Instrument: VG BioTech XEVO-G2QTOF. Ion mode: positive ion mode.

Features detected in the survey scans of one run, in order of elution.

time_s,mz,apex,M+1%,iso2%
30,145.929,3.5e2,-,-
30,143.958,4.9e2,-,-
31,163.935,3.6e2,-,-
31,113.963,6.8e2,-,-
31,117.934,3.2e2,-,-
32,118.943,4.5e2,-,-
33,159.967,5.4e2,-,-
34,182.985,8.4e2,-,-
35,118.942,5.0e2,-,-
35,135.943,6.9e2,9,-
36,182.985,6.3e2,12,-
36,142.959,3.2e2,-,-
37,117.934,4.5e2,-,-
37,145.930,3.8e2,-,-
37,184.985,3.8e2,-,-
40,159.966,4.8e2,-,-
40,113.964,5.5e2,-,-
40,142.960,3.5e2,-,-
41,143.959,4.8e2,-,-
41,184.986,3.6e2,-,-
41,182.989,4.8e2,-,-
43,255.939,4.0e2,-,-
43,203.919,3.2e2,-,-
43,158.013,4.8e2,-,-
43,528.897,4.1e2,-,-
43,297.947,3.5e2,-,-
44,204.968,9.0e2,-,-
44,582.891,6.5e2,-,-
44,414.922,4.8e2,-,-
44,316.959,3.9e2,-,-
44,413.923,6.4e2,-,-
44,354.931,8.9e2,-,-
44,611.900,5.4e2,-,-
44,867.850,3.7e2,74,-
44,288.956,8.9e2,-,-
44,66.019,7.2e2,-,-
44,82.014,6.9e2,-,-
44,614.889,6.7e2,-,-
44,158.010,6.4e2,-,-
44,755.868,4.3e2,-,-
44,453.899,4.1e2,-,-
44,415.868,3.6e2,-,-
44,699.872,3.7e2,-,-
44,400.941,3.2e2,-,-
44,219.984,8.7e2,-,-
44,423.953,5.1e2,-,-
44,469.916,4.6e2,-,-
44,267.016,4.2e2,-,-
44,528.905,4.1e2,-,-
44,698.869,4.1e2,-,-
44,263.928,3.7e2,-,-
44,337.974,3.6e2,-,-
44,355.936,6.8e2,-,-
44,298.943,6.4e2,-,-
44,266.015,4.0e2,-,-
44,74.531,3.7e2,-,-
45,287.960,6.4e2,-,-
45,870.848,5.9e2,-,-
45,297.944,5.4e2,-,-
45,386.915,5.1e2,-,-
45,583.399,3.6e2,-,-
45,536.888,3.6e2,-,-
45,157.014,8.3e2,-,-
45,500.902,5.1e2,-,-
45,414.926,4.6e2,-,-
45,755.855,4.3e2,77,50
45,255.941,4.1e2,-,-
45,626.892,3.2e2,-,-
45,527.904,8.5e2,-,-
45,468.913,7.4e2,-,-
45,413.866,6.6e2,-,-
45,754.876,5.5e2,-,-
45,337.968,5.0e2,-,-
45,100.024,4.9e2,-,-
45,697.879,4.7e2,-,-
45,753.863,4.0e2,-,-
45,387.932,3.2e2,-,-
45,451.903,7.8e2,-,-
45,425.954,4.8e2,-,-
45,228.969,8.2e2,-,-
45,423.961,4.6e2,-,-
45,94.546,4.2e2,-,-
45,724.874,3.8e2,65,-
45,267.013,3.5e2,-,-
45,583.901,8.7e2,-,-
45,271.946,7.5e2,-,-
45,288.955,7.3e2,-,-
45,106.004,6.4e2,-,-
45,740.860,4.6e2,-,-
45,868.840,4.4e2,-,-
45,811.863,3.5e2,-,-
45,752.869,3.3e2,-,-
45,107.001,7.3e2,-,-
45,585.893,7.1e2,-,-
45,538.886,4.6e2,-,-
45,123.040,3.8e2,-,-
45,528.912,3.6e2,-,-
45,615.892,3.4e2,-,-
45,728.873,3.3e2,-,-
45,540.892,3.2e2,-,-
